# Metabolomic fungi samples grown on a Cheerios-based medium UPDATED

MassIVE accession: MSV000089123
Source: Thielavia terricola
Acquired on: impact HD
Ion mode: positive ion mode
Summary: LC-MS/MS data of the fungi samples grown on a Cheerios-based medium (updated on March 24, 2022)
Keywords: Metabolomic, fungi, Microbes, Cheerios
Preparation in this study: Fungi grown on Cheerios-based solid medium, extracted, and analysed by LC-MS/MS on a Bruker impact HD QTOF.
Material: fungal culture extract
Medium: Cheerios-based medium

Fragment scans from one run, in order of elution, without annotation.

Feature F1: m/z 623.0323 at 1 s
125.993 = 35, 289.942 = 42, 291.937 = 71, 329.949 = 35, 331.958 = 83, 351.963 = 34, 353.955 = 42, 393.977 = 98, 413.978 = 81, 415.974 = 95, 455.986 = 178, 475.995 = 219, 477.990 = 362, 478.980 = 51, 540.006 = 840, 541.013 = 101, 558.016 = 236, 623.032 = 1000

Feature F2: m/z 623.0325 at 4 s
168.002 = 54, 289.944 = 68, 290.927 = 51, 331.959 = 86, 351.956 = 100, 353.955 = 52, 391.971 = 50, 393.973 = 145, 413.978 = 139, 414.960 = 50, 415.973 = 132, 455.987 = 203, 457.987 = 82, 475.994 = 172, 477.992 = 344, 478.972 = 52, 540.007 = 1000, 541.007 = 129, 558.019 = 342, 623.033 = 937

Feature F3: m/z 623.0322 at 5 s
125.994 = 51, 269.940 = 51, 290.927 = 45, 291.939 = 60, 331.955 = 85, 333.950 = 52, 351.964 = 44, 391.970 = 56, 393.971 = 187, 413.982 = 105, 415.974 = 121, 455.989 = 131, 457.977 = 54, 475.995 = 151, 477.988 = 412, 478.993 = 52, 494.005 = 47, 540.006 = 865, 541.008 = 94, 558.017 = 374, 559.032 = 44, 623.032 = 1000

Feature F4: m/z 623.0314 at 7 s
289.945 = 44, 331.953 = 98, 333.951 = 60, 351.963 = 51, 353.957 = 43, 373.966 = 48, 393.970 = 165, 413.975 = 99, 415.975 = 102, 455.989 = 136, 475.995 = 135, 477.992 = 316, 540.006 = 817, 541.012 = 66, 558.017 = 281, 623.033 = 1000

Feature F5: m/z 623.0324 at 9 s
269.938 = 41, 287.949 = 51, 309.949 = 60, 311.946 = 59, 331.954 = 107, 351.959 = 74, 391.976 = 44, 393.972 = 159, 395.961 = 70, 413.981 = 155, 415.971 = 84, 455.988 = 139, 457.982 = 59, 475.996 = 233, 477.990 = 330, 540.006 = 957, 541.011 = 132, 558.018 = 203, 559.016 = 46, 623.032 = 1000

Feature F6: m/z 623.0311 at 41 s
245.939 = 45, 267.937 = 38, 269.939 = 39, 289.944 = 93, 291.939 = 43, 329.958 = 54, 331.954 = 74, 351.960 = 102, 353.952 = 40, 393.970 = 232, 413.976 = 80, 415.972 = 111, 455.988 = 165, 457.980 = 49, 475.996 = 134, 477.988 = 221, 540.006 = 1000, 541.011 = 89, 558.014 = 311, 559.011 = 53, 623.030 = 930

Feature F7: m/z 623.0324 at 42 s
269.935 = 43, 289.940 = 53, 290.926 = 54, 331.953 = 93, 333.946 = 52, 351.964 = 53, 373.964 = 40, 393.972 = 186, 395.966 = 51, 413.980 = 84, 415.970 = 77, 455.989 = 147, 457.983 = 64, 475.995 = 202, 477.989 = 259, 478.993 = 50, 540.006 = 938, 541.002 = 74, 558.014 = 213, 623.032 = 1000

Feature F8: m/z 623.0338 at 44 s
245.938 = 38, 269.938 = 52, 289.941 = 40, 329.949 = 37, 331.955 = 127, 351.961 = 37, 352.947 = 41, 373.963 = 57, 393.973 = 168, 413.979 = 92, 415.970 = 102, 455.987 = 112, 457.980 = 57, 475.992 = 202, 477.988 = 311, 478.994 = 54, 540.006 = 1000, 541.009 = 80, 558.016 = 268, 623.033 = 912

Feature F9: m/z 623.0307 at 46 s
125.991 = 61, 247.934 = 43, 289.945 = 72, 290.924 = 56, 311.949 = 42, 331.953 = 60, 333.952 = 63, 349.962 = 45, 351.957 = 62, 353.958 = 57, 393.971 = 128, 413.979 = 121, 415.971 = 64, 455.988 = 170, 457.986 = 40, 475.994 = 162, 477.986 = 253, 540.007 = 901, 541.006 = 97, 558.013 = 234, 559.018 = 61, 623.032 = 1000

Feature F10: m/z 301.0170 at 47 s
108.068 = 230, 121.101 = 42, 136.063 = 48, 158.072 = 43, 169.064 = 89, 185.084 = 449, 186.091 = 1000, 187.093 = 108, 204.033 = 99, 219.039 = 46, 221.059 = 625, 222.063 = 65, 223.055 = 141

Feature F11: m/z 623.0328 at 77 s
247.934 = 38, 274.931 = 55, 331.957 = 57, 351.960 = 83, 393.970 = 168, 395.968 = 51, 413.979 = 73, 415.970 = 88, 455.990 = 98, 457.988 = 69, 475.993 = 179, 477.989 = 336, 540.006 = 921, 541.013 = 79, 558.014 = 238, 623.033 = 1000

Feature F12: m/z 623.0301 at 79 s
245.936 = 46, 287.946 = 49, 289.945 = 56, 291.941 = 68, 311.947 = 38, 331.954 = 71, 351.966 = 59, 373.971 = 61, 393.972 = 210, 395.968 = 53, 413.979 = 114, 415.972 = 120, 416.959 = 42, 455.988 = 174, 457.985 = 64, 475.995 = 199, 477.990 = 312, 540.007 = 776, 541.007 = 101, 558.017 = 292, 602.024 = 43, 623.032 = 1000

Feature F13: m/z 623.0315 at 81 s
289.945 = 50, 309.952 = 40, 331.956 = 84, 351.959 = 60, 353.954 = 50, 373.964 = 39, 393.970 = 165, 395.965 = 48, 413.979 = 125, 415.972 = 100, 455.988 = 108, 457.981 = 58, 475.995 = 148, 477.992 = 244, 540.006 = 871, 541.009 = 65, 558.017 = 294, 559.019 = 54, 623.033 = 1000

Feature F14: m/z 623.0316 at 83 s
125.992 = 52, 267.939 = 45, 274.929 = 40, 289.941 = 61, 309.954 = 50, 331.956 = 69, 351.959 = 46, 393.977 = 190, 413.975 = 75, 414.986 = 43, 415.974 = 165, 455.988 = 242, 456.993 = 42, 457.977 = 45, 475.994 = 192, 477.989 = 331, 478.995 = 40, 540.007 = 974, 541.007 = 87, 558.018 = 294, 623.033 = 1000

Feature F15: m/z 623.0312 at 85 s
125.992 = 43, 248.975 = 40, 287.949 = 43, 289.944 = 72, 290.928 = 37, 291.937 = 49, 331.951 = 104, 333.949 = 57, 351.962 = 75, 393.968 = 118, 413.979 = 116, 415.975 = 72, 455.985 = 113, 457.981 = 41, 475.993 = 163, 477.990 = 309, 478.986 = 50, 540.008 = 762, 541.006 = 55, 558.019 = 257, 559.019 = 41, 623.032 = 1000

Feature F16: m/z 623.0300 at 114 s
269.934 = 61, 274.933 = 48, 309.954 = 52, 331.953 = 85, 351.958 = 56, 353.961 = 59, 354.947 = 42, 373.966 = 61, 393.972 = 190, 395.964 = 39, 411.978 = 38, 413.978 = 114, 415.972 = 109, 455.989 = 160, 457.982 = 44, 475.993 = 212, 477.000 = 39, 477.988 = 302, 540.006 = 806, 541.013 = 116, 558.016 = 262, 623.031 = 1000

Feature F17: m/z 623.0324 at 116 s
245.939 = 36, 289.944 = 52, 311.946 = 41, 331.955 = 71, 349.965 = 41, 351.961 = 68, 393.972 = 124, 395.964 = 50, 413.980 = 127, 415.968 = 103, 455.989 = 104, 457.984 = 64, 475.994 = 131, 477.991 = 298, 540.006 = 816, 541.005 = 87, 558.017 = 245, 559.021 = 36, 623.032 = 1000

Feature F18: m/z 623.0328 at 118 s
125.991 = 42, 247.933 = 38, 268.988 = 36, 269.935 = 36, 289.945 = 45, 311.947 = 41, 329.959 = 38, 331.954 = 75, 351.955 = 61, 373.962 = 49, 393.971 = 156, 413.976 = 103, 415.974 = 125, 455.987 = 113, 457.984 = 58, 475.993 = 201, 477.987 = 260, 478.987 = 39, 540.008 = 727, 541.012 = 101, 558.017 = 319, 623.033 = 1000

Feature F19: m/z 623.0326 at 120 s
245.935 = 43, 289.946 = 69, 331.953 = 66, 351.966 = 57, 353.953 = 61, 391.972 = 45, 393.972 = 186, 395.967 = 39, 412.977 = 39, 413.975 = 137, 415.972 = 137, 455.986 = 140, 457.987 = 82, 475.996 = 152, 476.995 = 39, 477.989 = 303, 478.983 = 45, 540.005 = 797, 541.004 = 59, 558.017 = 344, 559.026 = 61, 623.032 = 1000

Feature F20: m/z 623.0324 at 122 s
125.990 = 44, 269.940 = 40, 290.926 = 63, 292.925 = 48, 331.950 = 77, 351.965 = 76, 373.969 = 47, 393.968 = 85, 413.976 = 120, 415.972 = 103, 455.990 = 162, 457.982 = 71, 475.997 = 128, 477.991 = 257, 478.988 = 54, 494.004 = 40, 540.007 = 811, 541.009 = 108, 558.016 = 214, 559.027 = 38, 602.025 = 36, 623.032 = 1000

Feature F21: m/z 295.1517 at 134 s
108.055 = 139, 109.064 = 65, 109.102 = 51, 123.042 = 83, 123.075 = 65, 133.073 = 62, 133.103 = 60, 134.073 = 99, 134.095 = 98, 137.061 = 57, 147.063 = 66, 150.053 = 80, 151.063 = 54, 152.074 = 60, 167.083 = 89, 178.084 = 119, 205.077 = 51, 206.080 = 1000, 207.086 = 90, 217.157 = 49, 237.109 = 95

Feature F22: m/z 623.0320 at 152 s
245.932 = 42, 247.933 = 39, 248.979 = 45, 289.944 = 62, 290.930 = 70, 331.958 = 82, 351.959 = 107, 353.956 = 39, 373.961 = 57, 391.979 = 44, 393.969 = 155, 395.965 = 43, 413.978 = 78, 415.971 = 82, 455.990 = 160, 457.984 = 38, 475.991 = 170, 477.990 = 271, 540.008 = 804, 541.007 = 111, 558.018 = 272, 623.031 = 1000

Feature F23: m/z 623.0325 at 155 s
247.930 = 38, 287.947 = 43, 290.927 = 35, 309.955 = 35, 331.956 = 51, 351.961 = 49, 393.972 = 146, 395.973 = 35, 413.977 = 106, 415.972 = 129, 455.989 = 139, 457.982 = 35, 475.996 = 203, 477.991 = 247, 478.994 = 36, 540.006 = 779, 541.010 = 79, 558.016 = 291, 623.032 = 1000

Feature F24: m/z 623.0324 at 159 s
204.972 = 36, 269.942 = 36, 287.949 = 45, 329.965 = 36, 331.955 = 105, 333.956 = 37, 353.957 = 73, 391.974 = 32, 393.971 = 143, 394.978 = 35, 411.982 = 54, 413.978 = 107, 415.970 = 107, 455.991 = 139, 457.982 = 87, 475.993 = 153, 477.989 = 266, 540.008 = 692, 541.009 = 106, 558.017 = 308, 623.032 = 1000

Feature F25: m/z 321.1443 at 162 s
84.082 = 298, 85.083 = 54, 95.085 = 34, 123.079 = 55, 123.115 = 51, 130.088 = 63, 145.048 = 29, 151.072 = 79, 163.073 = 147, 165.091 = 46, 177.098 = 29, 192.066 = 1000, 193.055 = 65, 204.073 = 38, 235.097 = 70, 247.005 = 42, 257.129 = 31, 275.141 = 202, 276.129 = 49, 277.053 = 60, 285.081 = 33, 321.144 = 54

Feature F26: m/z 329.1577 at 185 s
95.049 = 46, 110.059 = 35, 123.082 = 30, 138.055 = 112, 161.061 = 39, 191.071 = 31, 217.050 = 1000, 218.053 = 155, 219.058 = 28, 227.071 = 55, 255.102 = 162, 256.108 = 41, 282.053 = 77, 283.057 = 28, 283.097 = 222, 284.099 = 35, 285.079 = 30, 293.082 = 30, 299.094 = 48, 310.110 = 74, 311.092 = 652, 312.096 = 144

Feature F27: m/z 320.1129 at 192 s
146.061 = 162, 174.057 = 63, 192.066 = 1000, 193.069 = 125, 202.061 = 62, 203.066 = 45, 204.066 = 99, 213.052 = 43, 230.058 = 181, 231.062 = 376, 232.063 = 53, 242.060 = 64, 243.061 = 89, 244.069 = 63, 258.052 = 344, 259.056 = 941, 260.059 = 183, 273.077 = 168, 274.080 = 771, 275.083 = 121, 276.122 = 62, 320.113 = 113

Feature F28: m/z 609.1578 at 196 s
136.062 = 1000, 137.065 = 77, 274.035 = 29, 286.072 = 58, 287.079 = 27, 298.072 = 119, 301.072 = 36, 311.080 = 39, 312.088 = 48, 338.067 = 56, 340.082 = 45, 356.078 = 160, 357.083 = 51, 398.087 = 39, 400.067 = 25, 415.091 = 607, 416.094 = 129, 430.115 = 32, 442.078 = 60, 443.082 = 28, 474.104 = 25, 609.156 = 42

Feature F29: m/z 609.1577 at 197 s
136.062 = 1000, 137.065 = 52, 274.034 = 22, 286.074 = 39, 298.071 = 78, 311.079 = 33, 312.087 = 28, 314.069 = 23, 338.066 = 25, 340.081 = 34, 352.072 = 23, 356.078 = 95, 357.083 = 27, 362.050 = 29, 380.069 = 24, 398.087 = 21, 415.091 = 322, 416.094 = 72, 442.080 = 38, 444.093 = 114, 461.145 = 25, 609.156 = 23

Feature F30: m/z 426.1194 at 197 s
276.088 = 1000, 277.090 = 150, 278.095 = 23, 312.051 = 42, 426.120 = 459
